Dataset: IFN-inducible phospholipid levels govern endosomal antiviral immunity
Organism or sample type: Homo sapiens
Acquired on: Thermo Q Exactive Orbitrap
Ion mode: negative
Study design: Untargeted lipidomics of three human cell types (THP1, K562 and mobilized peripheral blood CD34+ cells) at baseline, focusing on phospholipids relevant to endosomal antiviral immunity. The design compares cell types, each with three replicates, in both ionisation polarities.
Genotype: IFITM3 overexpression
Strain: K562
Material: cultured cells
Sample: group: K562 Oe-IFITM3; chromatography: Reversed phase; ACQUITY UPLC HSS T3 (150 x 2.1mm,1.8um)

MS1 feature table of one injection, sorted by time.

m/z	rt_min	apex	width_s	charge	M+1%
1281.002	16.09	4.5e3	5	-	-
1165.990	16.10	3.8e3	18	-	-
251.115	16.10	3.8e3	31	-	-
250.121	16.11	3.9e3	9	-	-
194.947	16.12	3.8e3	8	-	-
164.083	16.14	1.9e4	43	-	-
1265.983	16.15	4.7e3	12	-	-
346.057	16.17	3.9e3	23	-	-
159.102	16.18	1.3e4	332	-	-
167.107	16.19	5.0e3	67	-	-
317.891	16.19	4.2e3	19	-	-
198.114	16.19	3.9e3	3	-	-
308.994	16.20	4.4e3	11	-	-
270.093	16.21	4.1e3	9	-	-
262.956	16.23	4.5e3	20	-	-
180.067	16.27	3.9e3	8	-	-
270.088	16.31	4.3e3	23	-	-
169.050	16.31	3.9e3	11	-	-
255.248	16.31	5.4e3	8	-	-
154.062	16.36	4.0e3	47	-	-
1165.990	16.37	4.5e3	11	-	-
196.109	16.39	4.2e3	26	-	-
1380.994	16.41	4.5e3	11	-	-
255.247	16.42	4.8e3	9	-	-
189.078	16.44	4.7e3	21	-	-
209.155	16.47	4.6e3	60	-	-
311.170	16.49	6.9e3	3	-	-
325.186	16.49	4.4e3	6	-	-
177.078	16.50	4.4e3	14	-	-
255.247	16.51	5.4e3	12	-	-
228.161	16.51	3.8e3	26	-	-
440.948	16.53	4.4e3	9	-	-
283.257	16.53	3.8e3	8	-	-
150.067	16.59	2.1e4	35	-	-
164.899	16.61	4.5e3	7	-	-
162.903	16.62	6.7e3	10	-	-
352.947	16.62	4.3e3	12	-	-
255.247	16.68	5.6e3	4	-	-
205.160	16.70	4.0e3	38	-	-
1380.995	16.70	3.9e3	7	-	-
366.995	16.71	4.2e3	5	-	-
1281.003	16.73	4.1e3	6	-	-
161.894	16.77	1.4e4	4	-	-
160.976	16.77	4.1e3	29	-	-
158.893	16.79	1.1e4	3	-	-
265.218	16.81	3.9e3	34	-	-
150.067	16.82	1.9e4	15	-	-
255.247	16.84	5.2e3	7	-	-
197.130	16.85	4.0e3	17	-	-
1281.002	16.93	4.4e3	9	-	-
